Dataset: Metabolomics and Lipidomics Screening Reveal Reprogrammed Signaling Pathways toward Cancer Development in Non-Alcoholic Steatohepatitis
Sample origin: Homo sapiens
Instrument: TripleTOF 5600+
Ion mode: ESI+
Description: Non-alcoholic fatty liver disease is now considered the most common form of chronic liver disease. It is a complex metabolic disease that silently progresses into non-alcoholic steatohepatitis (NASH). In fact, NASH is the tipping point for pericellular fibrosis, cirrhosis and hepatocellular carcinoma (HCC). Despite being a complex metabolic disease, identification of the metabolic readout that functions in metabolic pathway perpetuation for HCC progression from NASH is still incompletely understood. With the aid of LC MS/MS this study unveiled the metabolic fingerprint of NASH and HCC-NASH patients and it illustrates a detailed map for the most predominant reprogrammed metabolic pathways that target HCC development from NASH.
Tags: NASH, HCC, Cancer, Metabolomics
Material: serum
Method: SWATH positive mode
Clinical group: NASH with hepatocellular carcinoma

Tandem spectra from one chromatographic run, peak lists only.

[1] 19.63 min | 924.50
Peak m/z,RelativeIntensity
546.3536,412
562.3243,1000
563.3341,307
902.7825,399
905.5291,459
906.2519,330
906.7919,351
907.2702,307
908.6673,413
911.5531,330
912.5443,259
912.6136,331
915.5522,354
919.5612,309
921.5291,285
921.6381,344
922.0009,798
922.9806,394

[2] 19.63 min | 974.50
Peak m/z,RelativeIntensity
487.2758,167
503.1842,155
505.3427,205
525.2484,282
546.3583,391
547.3565,221
562.3270,1000
563.3251,351
620.4440,157
958.1646,174
960.6200,271
961.5525,166
962.5876,235
963.5977,156
967.5104,176
969.7151,292
970.9072,175
972.6365,195

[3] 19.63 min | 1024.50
Peak m/z,RelativeIntensity
546.3547,468
547.3467,249
562.3248,1000
563.2043,200
563.3269,355
564.3327,260
583.3115,162
1002.9384,194
1003.5775,195
1006.7208,178
1008.6917,230
1012.6642,161
1014.4790,231
1014.6935,304
1015.6367,224
1017.6346,215
1020.2072,216
1022.6260,214

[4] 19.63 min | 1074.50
Peak m/z,RelativeIntensity
503.2173,289
546.3522,262
547.3552,185
562.3233,1000
563.3417,282
1039.5743,190
1050.7280,233
1053.9392,246
1054.9312,268
1055.6549,191
1057.6564,192
1058.6028,192
1062.5166,192
1062.6350,193
1063.6421,280
1066.6038,257
1068.9625,452
1071.7083,193

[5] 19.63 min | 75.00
Peak m/z,RelativeIntensity
53.0008,167
53.0386,76
54.0000,26
55.0533,27
56.0522,20
58.0257,34
58.0640,21
59.0484,1000
60.0493,91
60.0813,77
61.0266,112
61.0385,24
62.0138,21
65.0399,29
69.0439,243
70.0627,60
72.0440,49
73.0657,69

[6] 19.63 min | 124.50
Peak m/z,RelativeIntensity
55.0549,107
58.0654,546
59.0493,412
59.0731,208
60.0511,94
65.0386,433
72.0811,107
73.0658,338
77.0379,238
79.0555,173
81.0693,99
108.0812,95
114.0922,181
118.0862,1000
119.0892,161
120.0850,107
121.0295,477
122.0965,191

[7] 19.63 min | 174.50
Peak m/z,RelativeIntensity
55.0551,122
73.0647,188
91.0541,129
93.0715,112
107.0503,133
121.0281,207
121.0959,109
135.0430,248
135.1096,173
149.0244,751
150.0292,164
151.1165,113
152.0636,122
158.0990,192
158.1548,1000
162.1124,196
163.0415,133
163.1239,136

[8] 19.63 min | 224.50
Peak m/z,RelativeIntensity
73.0613,107
91.0520,149
93.0679,133
129.0691,133
133.0985,123
141.0013,106
145.0975,124
149.0215,1000
155.0743,104
159.0665,280
177.1237,132
199.1040,103
205.1571,724
206.1544,103
207.1666,137
217.1080,131
219.1733,196
220.1800,288

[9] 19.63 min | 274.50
Peak m/z,RelativeIntensity
57.0689,38
60.0797,25
71.0841,11
74.0955,38
121.0271,33
149.0217,1000
150.0240,137
201.0464,17
205.0855,61
206.0897,11
256.2982,28
270.2765,14

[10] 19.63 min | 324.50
Peak m/z,RelativeIntensity
57.0688,87
107.0474,299
147.0797,162
149.0572,515
163.1112,83
181.0853,1000
182.0885,180
237.1469,510
238.1531,89
277.2129,86
279.2239,97
281.2459,85
295.2277,174
300.3511,272
301.1380,220
304.2963,218
310.2346,213
317.1143,225

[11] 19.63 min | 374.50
Peak m/z,RelativeIntensity
149.0234,987
163.0766,296
279.2201,294
305.2461,344
307.2516,286
317.2493,392
319.2670,524
329.2501,317
331.2661,457
333.2716,288
343.2685,737
347.2575,452
349.2775,375
353.2636,398
355.0727,302
361.2756,445
363.2960,307
371.2958,1000

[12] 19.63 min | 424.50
Peak m/z,RelativeIntensity
139.1109,109
185.1172,1000
186.1216,207
203.1292,176
279.2295,88
297.2445,233
315.2552,333
316.2603,118
371.2951,117
383.2953,97
387.3239,134
391.2906,79
401.2982,250
403.3170,159
406.2623,84
411.3200,86
419.3204,113
421.3315,149

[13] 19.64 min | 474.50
Peak m/z,RelativeIntensity
341.0167,454
401.3207,362
411.3230,397
419.3258,293
421.3293,361
427.3225,380
429.0907,302
429.3398,521
445.1223,494
445.3313,594
447.3456,744
457.2338,587
459.3075,393
461.3241,1000
462.3289,321
463.3416,635
464.3401,319
465.3546,565

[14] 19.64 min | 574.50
Peak m/z,RelativeIntensity
104.1050,64
503.2523,201
504.2572,63
525.2491,68
551.3745,69
557.3684,59
559.3945,142
560.3926,95
561.3159,62
562.3253,1000
563.2003,67
563.3314,393
564.3260,234
565.3369,151
567.3265,184
569.3256,63
571.3371,149
572.3401,67

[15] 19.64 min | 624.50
Peak m/z,RelativeIntensity
221.0848,186
291.2337,184
355.0724,535
356.0722,189
545.3527,167
562.3315,176
602.4104,206
605.3917,209
610.1863,778
611.1920,657
611.3616,1000
612.1852,431
612.3595,395
613.1844,153
613.3553,266
617.4225,740
618.4362,180
619.4072,168

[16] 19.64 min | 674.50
Peak m/z,RelativeIntensity
133.0850,57
429.0962,96
655.3845,1000
656.3901,400
656.4915,170
657.3763,200
657.5150,72
658.3890,98
658.5010,58
659.4069,86
660.4491,65
661.4478,287
662.4492,100
663.4623,60
664.4382,108
665.4516,83
666.4659,67
671.4403,62

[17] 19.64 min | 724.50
Peak m/z,RelativeIntensity
562.3259,111
668.4014,73
700.4097,305
701.3976,476
702.4299,124
703.4174,91
704.5317,60
705.4719,231
706.4755,68
707.4049,74
708.4952,129
709.4647,176
712.3986,91
713.3450,59
714.3941,73
717.2819,61
720.4532,95
722.5085,1000

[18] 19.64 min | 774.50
Peak m/z,RelativeIntensity
538.4835,104
562.3232,190
749.5035,114
753.1002,113
753.4025,123
754.4597,146
757.4496,96
758.2197,362
759.2277,274
760.2136,176
760.3938,119
761.4437,137
766.3682,111
766.5334,1000
767.5416,280
768.5613,169
769.4344,111
771.4517,111

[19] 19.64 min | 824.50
Peak m/z,RelativeIntensity
457.2289,225
547.3378,238
562.3290,476
566.5065,258
802.5057,325
803.4370,290
806.5449,252
808.5651,242
810.5522,1000
811.5595,319
812.5593,282
813.4276,206
814.5378,282
815.5355,206
817.5000,336
819.5569,225
821.5313,413
822.5344,245

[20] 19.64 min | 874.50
Peak m/z,RelativeIntensity
555.2326,276
562.3301,605
851.4645,646
852.6755,382
854.4520,342
854.5770,863
855.5563,306
856.6030,344
858.4349,537
861.5609,382
863.4862,306
864.5063,497
865.5406,1000
868.4222,307
869.6088,309
870.5409,309
871.4171,384
872.5931,346

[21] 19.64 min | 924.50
Peak m/z,RelativeIntensity
546.3550,731
547.2344,294
549.2552,266
562.3267,1000
563.3399,260
901.5188,414
907.4752,266
908.2778,429
908.6121,304
908.6442,341
908.9323,277
913.5321,277
914.5543,332
919.4776,329
919.5551,319
920.5339,344
920.6533,622
922.0106,600

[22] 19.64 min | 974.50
Peak m/z,RelativeIntensity
501.2961,205
543.2977,223
546.3485,437
547.2357,259
562.3234,1000
563.2032,321
563.3369,453
844.2263,206
951.5301,258
952.6562,195
953.5485,196
958.0305,244
958.4021,195
958.6295,195
959.6001,538
960.1210,222
963.6012,197
966.7198,223

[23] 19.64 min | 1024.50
Peak m/z,RelativeIntensity
487.2876,170
546.3522,583
547.2427,189
547.3625,242
549.2390,180
562.3284,1000
563.2162,261
563.3276,315
564.3230,260
568.3269,192
1004.5245,183
1006.7277,163
1008.5322,163
1013.4582,306
1015.6502,266
1016.4996,184
1021.4973,184
1022.6450,225

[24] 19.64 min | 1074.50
Peak m/z,RelativeIntensity
298.3434,436
546.3447,337
562.3262,1000
563.3350,296
1052.6252,239
1052.8334,303
1053.6919,314
1055.5723,250
1058.6232,315
1061.6389,251
1064.0516,302
1067.3325,191
1067.5541,252
1067.9519,573
1068.9664,432
1069.9795,252
1072.5895,191
1072.8948,227

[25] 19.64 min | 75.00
Peak m/z,RelativeIntensity
50.0165,41
51.0229,42
53.0031,141
53.0394,40
56.0514,11
57.0590,22
58.8744,26
59.0503,1000
60.0294,13
60.0484,100
60.0820,31
61.0298,126
65.0379,27
69.0427,157
70.0373,12
70.0653,73
72.0794,50
73.0649,16

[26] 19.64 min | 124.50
Peak m/z,RelativeIntensity
58.0661,488
59.0500,744
59.0731,254
65.0393,464
72.0817,289
73.0657,529
77.0395,203
79.0564,209
80.0284,155
91.0543,237
93.0351,223
93.0572,201
108.0819,343
114.0912,166
115.0556,176
118.0878,1000
121.0317,452
122.0954,245

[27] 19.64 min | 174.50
Peak m/z,RelativeIntensity
73.0651,304
91.0555,159
107.0865,157
115.0564,187
121.0305,209
130.0680,181
135.0456,384
135.1008,203
149.0255,887
150.0289,182
151.1115,177
156.0845,185
157.0939,181
158.1001,297
158.1547,1000
159.1581,163
162.1116,246
163.0423,160

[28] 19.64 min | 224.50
Peak m/z,RelativeIntensity
69.0701,128
91.0527,100
93.0668,107
121.0281,121
129.0678,158
131.0823,96
145.0994,94
149.0217,1000
159.0629,187
167.1004,108
177.0533,125
177.1267,136
205.1592,688
207.1617,166
208.1682,112
217.1065,159
220.1800,249
221.1917,99

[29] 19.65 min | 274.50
Peak m/z,RelativeIntensity
57.0691,40
60.0798,24
71.0838,16
72.0813,10
74.0951,42
81.0698,10
95.0843,11
121.0273,40
149.0215,1000
150.0249,97
151.0271,11
205.0836,60
256.2973,36
261.2219,10
270.2782,15

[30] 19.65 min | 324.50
Peak m/z,RelativeIntensity
107.0491,332
147.0784,176
149.0593,418
163.1115,102
181.0841,1000
182.0883,152
237.1485,514
238.1504,91
277.2159,90
295.2267,141
300.3510,380
301.1377,251
304.2982,181
305.2618,87
307.2438,104
310.2352,187
311.2440,86
317.1147,304

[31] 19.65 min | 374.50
Peak m/z,RelativeIntensity
149.0222,825
163.0754,219
317.2487,298
319.2645,422
329.2469,382
331.2649,417
335.2548,259
343.2625,754
347.2578,427
349.2775,403
353.2687,399
355.0732,275
355.2620,226
361.2750,634
365.2738,238
369.2352,235
371.2934,1000
372.2913,327

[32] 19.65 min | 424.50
Peak m/z,RelativeIntensity
133.0969,251
279.2319,305
371.2930,526
373.2911,407
377.3080,289
383.2978,318
385.3103,256
387.3235,360
389.3323,347
391.2826,308
391.3200,257
401.3005,1000
403.3145,632
411.3256,240
413.3362,256
417.2422,235
419.3152,589
421.3275,555

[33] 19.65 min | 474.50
Peak m/z,RelativeIntensity
341.0164,589
403.3194,523
411.3238,446
419.3242,388
421.3255,454
427.3190,494
429.0905,434
429.3351,669
445.1190,646
445.3331,623
447.3444,1000
449.3553,371
457.2328,601
459.3035,638
461.3211,987
463.3414,957
464.3446,395
465.3535,907

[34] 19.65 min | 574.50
Peak m/z,RelativeIntensity
104.1068,104
133.0870,65
503.2556,275
525.2548,84
551.3132,116
555.3658,78
557.3714,66
559.3990,174
560.3970,65
562.3267,1000
563.2184,98
563.3348,479
564.3293,233
565.3403,108
567.3355,160
568.3327,104
569.3339,66
571.3372,125

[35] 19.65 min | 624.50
Peak m/z,RelativeIntensity
355.0723,363
356.0700,169
562.3267,173
602.4174,131
603.4067,135
606.3594,135
607.4500,134
609.3679,192
610.1888,546
611.1925,395
611.3611,1000
612.1856,311
612.3576,432
613.1865,144
613.3517,287
617.4240,586
618.4238,267
619.4080,133

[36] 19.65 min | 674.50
Peak m/z,RelativeIntensity
291.2294,62
429.0934,75
430.0870,70
655.3819,1000
656.3826,469
656.4940,106
657.3814,256
657.4946,74
658.3836,62
659.3937,79
661.4432,230
662.4526,125
663.4258,104
664.4204,93
665.4453,108
666.4635,117
667.4622,71
669.3745,63

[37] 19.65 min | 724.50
Peak m/z,RelativeIntensity
291.2315,61
562.3210,80
700.4141,239
701.4033,427
702.4056,77
703.4388,82
703.5539,84
705.4803,231
706.4852,95
708.4762,71
709.2612,72
709.4639,159
710.4734,69
712.4004,100
714.4902,93
715.4950,64
721.3444,84
722.5029,1000

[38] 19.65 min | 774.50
Peak m/z,RelativeIntensity
281.0503,89
563.3270,91
749.4993,123
753.4818,178
758.2249,283
759.2260,174
760.2115,243
761.1931,114
761.5397,191
763.4362,128
765.3003,119
766.5250,1000
767.5331,476
768.5281,147
768.5848,151
771.4109,92
771.4883,147
772.2720,92

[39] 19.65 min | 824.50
Peak m/z,RelativeIntensity
284.3300,166
562.3315,332
566.5318,182
793.3316,214
793.4865,162
794.5348,162
803.5179,302
808.5720,218
809.5255,170
810.5525,1000
811.5582,499
812.5005,195
812.6135,170
815.7036,171
816.5277,217
818.4841,163
819.3909,172
822.5699,172

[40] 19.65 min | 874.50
Peak m/z,RelativeIntensity
461.3189,395
510.3135,548
562.3332,746
637.1760,397
646.4445,661
774.3588,438
824.8194,398
854.5900,663
861.4952,435
862.5566,458
863.5104,385
863.5696,458
865.4876,1000
866.5573,641
866.6501,816
868.5355,640
870.5112,409
872.5764,665

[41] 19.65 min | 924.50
Peak m/z,RelativeIntensity
525.2524,251
546.3560,312
562.3219,962
868.2491,251
884.2247,270
903.0193,284
905.3337,341
905.9542,284
906.4691,387
906.5887,314
907.5673,358
908.6355,775
909.5159,257
911.5599,344
918.4795,303
919.5454,319
920.5735,317
922.0057,1000

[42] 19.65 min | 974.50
Peak m/z,RelativeIntensity
468.5722,280
546.3560,415
547.2352,279
547.3323,257
562.3280,1000
563.2063,330
563.3333,307
564.3210,295
950.6891,354
951.5377,293
953.5690,486
954.5967,532
958.3726,267
958.5200,441
960.1621,312
963.5742,415
965.5093,758
972.1747,415

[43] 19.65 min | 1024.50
Peak m/z,RelativeIntensity
546.3488,697
562.3235,1000
563.2169,749
563.3339,387
564.3185,290
567.2920,333
1000.6764,277
1005.5428,257
1008.3481,258
1009.9183,371
1010.6899,483
1011.9607,223
1012.6047,391
1015.4536,408
1015.6531,259
1017.6006,298
1020.8987,280
1021.6027,260

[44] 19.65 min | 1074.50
Peak m/z,RelativeIntensity
298.3459,412
562.3285,1000
563.3299,217
564.3402,230
1035.8663,276
1052.6487,245
1053.6458,421
1055.5991,383
1056.6606,313
1057.5665,314
1059.6871,349
1062.2861,279
1066.5903,299
1067.9473,494
1068.9773,512
1069.1693,265
1070.7861,316
1071.4999,494

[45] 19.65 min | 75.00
Peak m/z,RelativeIntensity
50.0203,19
51.0219,54
53.0013,151
53.0394,65
55.0517,40
58.0613,46
59.0487,1000
60.0413,14
60.0539,62
60.0775,42
61.0268,38
61.0395,60
67.0535,55
69.0441,186
70.0639,127
72.0448,31
72.0801,23
73.0617,77

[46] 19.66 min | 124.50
Peak m/z,RelativeIntensity
58.0645,560
59.0489,573
59.0717,192
65.0373,518
72.0802,192
73.0649,366
77.0378,146
78.0367,122
91.0529,121
93.0624,122
106.0679,118
107.0487,115
108.0804,182
118.0871,1000
120.0814,119
121.0291,556
121.0973,124
122.0952,143

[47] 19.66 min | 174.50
Peak m/z,RelativeIntensity
55.0540,154
65.0379,135
73.0644,138
91.0547,136
93.0670,151
105.0686,213
107.0481,153
115.0555,146
121.0287,150
135.0435,320
144.0829,146
149.0222,832
152.1398,142
158.0955,248
158.1532,1000
162.1127,281
163.1181,165
170.0981,190

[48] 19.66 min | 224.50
Peak m/z,RelativeIntensity
73.0629,141
91.0530,131
121.0288,173
121.1009,165
129.0690,198
131.0853,166
145.0989,136
149.0217,1000
157.0925,123
159.0613,167
177.0507,137
203.1474,142
205.1580,822
206.1622,121
207.1667,187
217.1076,123
220.1821,352
221.1803,146

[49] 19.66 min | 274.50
Peak m/z,RelativeIntensity
57.0704,40
60.0804,26
71.0858,12
74.0964,54
121.0279,34
121.1011,12
149.0242,1000
150.0278,219
151.0297,14
201.0458,12
205.0883,61
256.3028,39
257.2985,10
270.2802,27

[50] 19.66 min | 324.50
Peak m/z,RelativeIntensity
107.0500,267
147.0804,159
149.0604,488
181.0867,1000
182.0904,137
237.1499,672
277.2224,118
279.2352,136
281.2500,143
293.2166,133
295.2291,236
300.3564,457
301.1408,356
304.3038,182
310.2376,267
313.2610,137
317.1167,339
319.2304,118

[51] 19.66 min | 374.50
Peak m/z,RelativeIntensity
149.0223,788
319.2619,547
329.2489,412
331.2612,555
333.2753,296
343.2658,644
344.2640,332
347.2611,280
349.2790,480
353.2629,383
355.0687,375
355.2670,299
361.2720,456
365.2709,311
368.3152,275
369.2499,277
371.2957,1000
372.2964,413

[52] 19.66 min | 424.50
Peak m/z,RelativeIntensity
279.2287,492
347.3138,432
371.2934,850
373.2964,463
383.2832,406
387.3228,678
391.2885,636
401.2681,453
401.3048,1000
403.3224,594
405.3347,472
406.2919,401
407.3209,478
409.3001,519
411.3266,563
413.3348,409
419.3177,853
421.3268,943

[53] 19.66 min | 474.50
Peak m/z,RelativeIntensity
341.0186,604
385.3076,328
401.3212,429
403.3203,327
421.3309,430
427.3239,321
429.0916,427
429.3341,467
437.3344,359
445.1186,507
445.3317,670
447.3445,738
457.2349,490
459.3069,762
461.3233,1000
463.3392,832
464.3425,346
465.3527,850

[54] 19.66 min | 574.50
Peak m/z,RelativeIntensity
133.0864,78
501.3972,87
503.2577,211
517.3958,76
519.4011,159
551.3806,113
555.3560,85
559.3063,84
559.3936,171
562.3275,1000
563.2128,101
563.3343,466
564.3324,186
565.3431,181
567.3284,246
568.3367,79
569.3356,96
571.3423,150

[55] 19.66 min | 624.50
Peak m/z,RelativeIntensity
221.0870,104
281.0521,107
291.2353,101
355.0732,348
356.0745,208
608.3710,106
610.1844,554
611.1868,399
611.3592,1000
612.1862,345
612.3613,433
613.1938,176
613.3652,165
615.3800,175
617.4310,393
618.4296,155
619.4073,157
620.4341,106

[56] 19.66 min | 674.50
Peak m/z,RelativeIntensity
341.0202,51
355.0665,53
429.0884,106
430.0823,45
655.3824,1000
656.3777,441
656.4888,242
657.3764,271
657.4954,52
658.3927,99
659.3822,88
661.4414,259
662.4430,134
663.4300,93
664.4686,44
665.4534,121
666.4566,146
667.4611,60

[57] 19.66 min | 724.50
Peak m/z,RelativeIntensity
562.3307,107
700.4161,307
701.4141,384
703.4078,117
703.5822,80
705.3799,80
705.4756,117
706.4536,163
708.4979,120
709.2621,111
711.4563,74
712.4652,80
713.3792,89
713.5453,71
716.5112,86
721.4596,124
722.2209,97
722.4925,1000

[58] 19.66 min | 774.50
Peak m/z,RelativeIntensity
749.4907,108
753.5110,135
757.4650,136
758.2151,285
759.2251,295
759.4186,122
760.3860,126
760.5706,150
761.2153,132
761.3756,141
761.5933,136
762.2109,127
763.2268,146
764.4974,114
766.5266,1000
767.5287,292
768.5293,123
771.4879,132

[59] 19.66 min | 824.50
Peak m/z,RelativeIntensity
355.0778,217
525.2470,197
562.3247,324
563.3298,196
566.5223,171
801.4909,369
802.4968,234
804.3576,215
805.4249,336
806.4876,245
807.5440,276
809.5816,225
810.5079,196
810.5637,1000
811.5594,615
815.6210,349
815.7010,236
819.3926,225

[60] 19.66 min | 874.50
Peak m/z,RelativeIntensity
562.3312,1000
590.4844,673
676.3994,558
734.3627,481
851.4255,674
853.4756,681
854.5895,446
855.4581,864
855.5739,781
856.5034,468
860.5038,521
861.5881,419
864.5616,605
864.6658,760
866.4752,553
867.5288,656
869.6002,842
870.5527,472

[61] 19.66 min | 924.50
Peak m/z,RelativeIntensity
477.3167,326
546.3458,756
562.3258,1000
810.2768,425
901.9630,404
905.4102,360
906.2542,339
906.4863,610
906.5846,339
907.4377,542
910.4798,363
913.5400,637
914.2877,567
915.5478,316
919.5017,363
920.6489,773
922.0179,940
922.6711,569

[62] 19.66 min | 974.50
Peak m/z,RelativeIntensity
546.3550,1000
562.3262,864
563.2181,408
563.3425,377
891.0029,340
914.2620,383
951.6765,390
953.5804,412
955.5742,333
956.6003,392
958.1396,392
961.6164,354
962.9673,354
963.6297,492
965.6216,337
966.6560,338
969.5712,435
971.5502,376

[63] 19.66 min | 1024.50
Peak m/z,RelativeIntensity
546.3606,491
547.3514,398
562.3306,1000
563.2107,498
563.3270,554
564.2151,297
1001.5620,394
1002.9089,322
1003.5129,288
1004.4056,270
1009.5358,360
1010.9059,271
1011.5796,359
1012.5590,287
1013.4490,271
1014.6632,359
1020.6370,272
1021.8781,288

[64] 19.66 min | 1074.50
Peak m/z,RelativeIntensity
298.3460,463
546.3663,313
562.3307,912
563.2036,304
563.3326,572
1051.5996,415
1052.6732,624
1053.9337,311
1055.4569,277
1061.7615,277
1062.6656,279
1064.5612,278
1065.5244,315
1067.6008,417
1067.9586,1000
1068.7631,487
1068.9668,384
1069.5850,313

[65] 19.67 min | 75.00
Peak m/z,RelativeIntensity
50.0181,38
51.0218,24
53.0014,114
53.0395,63
55.0522,24
56.0461,18
58.8678,80
59.0486,1000
60.0443,81
60.0803,77
61.0344,138
63.9948,26
67.0467,27
68.0496,47
69.0435,185
70.0649,86
72.0437,31
72.0810,28

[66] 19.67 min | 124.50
Peak m/z,RelativeIntensity
58.0651,559
59.0490,574
59.0733,288
65.0381,667
72.0813,183
73.0649,335
77.0376,182
79.0552,159
80.0477,117
91.0523,163
93.0361,222
108.0823,182
114.0911,122
118.0848,1000
119.0854,153
120.0815,108
121.0275,456
122.0957,193

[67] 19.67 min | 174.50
Peak m/z,RelativeIntensity
59.0490,206
73.0645,187
93.0672,143
102.0918,161
105.0698,146
107.0488,213
121.0296,144
133.0649,184
135.0431,218
135.1025,239
149.0216,916
153.0894,134
158.0948,204
158.1522,1000
162.1114,156
163.0395,175
163.1238,189
170.0948,182

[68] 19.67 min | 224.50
Peak m/z,RelativeIntensity
91.0538,100
93.0684,130
95.0839,112
119.0868,103
129.0704,118
141.0002,113
145.1007,141
149.0227,1000
150.0249,114
155.0720,98
159.0654,171
177.0546,105
205.1594,664
206.1600,164
207.1707,121
217.1080,135
219.1747,138
220.1823,317

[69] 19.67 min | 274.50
Peak m/z,RelativeIntensity
57.0704,43
58.0666,11
60.0809,23
71.0859,16
74.0962,72
95.0849,12
121.0282,35
149.0232,1000
150.0257,114
151.0279,15
199.1345,11
201.0484,15
205.0867,56
206.0901,16
251.1946,13
256.2973,45
270.2819,15
270.3180,12

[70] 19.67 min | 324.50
Peak m/z,RelativeIntensity
107.0509,322
147.0814,154
149.0604,442
181.0864,1000
182.0886,112
237.1490,595
277.2132,101
281.2515,129
293.2114,104
295.2238,172
300.3531,433
301.1422,227
304.3003,180
305.2833,108
310.2401,265
317.1150,373
319.1167,117
319.2272,88

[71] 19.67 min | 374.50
Peak m/z,RelativeIntensity
149.0216,777
163.0725,218
319.2635,473
329.2476,369
331.2621,363
335.2575,275
343.2614,611
347.2592,463
349.2768,411
353.2649,271
355.0680,310
355.2711,271
357.2778,287
361.2727,532
362.2803,223
365.2772,291
371.2925,1000
372.2996,372

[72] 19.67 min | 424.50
Peak m/z,RelativeIntensity
279.2296,396
347.3102,333
359.2965,331
371.2917,748
383.2905,525
387.3256,634
391.3032,700
401.2942,1000
403.2261,329
403.3170,681
405.3348,484
409.2906,398
413.3389,470
414.3174,549
417.2375,410
419.3147,728
420.3165,332
421.3334,703

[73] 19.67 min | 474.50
Peak m/z,RelativeIntensity
341.0177,565
401.3186,425
403.3195,368
411.3262,356
421.3293,391
427.3166,438
429.0899,374
429.3341,584
437.3281,323
445.1194,486
445.3314,555
447.3471,942
448.3467,338
457.2343,582
459.3012,566
461.3245,914
463.3398,1000
465.3525,988

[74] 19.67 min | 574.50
Peak m/z,RelativeIntensity
503.2524,212
519.4045,165
520.4041,83
550.3726,83
550.6335,80
551.3651,174
555.3571,122
557.3785,79
559.3928,200
560.4005,100
562.3239,1000
563.3309,478
564.3294,294
565.3479,163
567.3243,349
569.3306,102
571.3372,193
572.3435,119
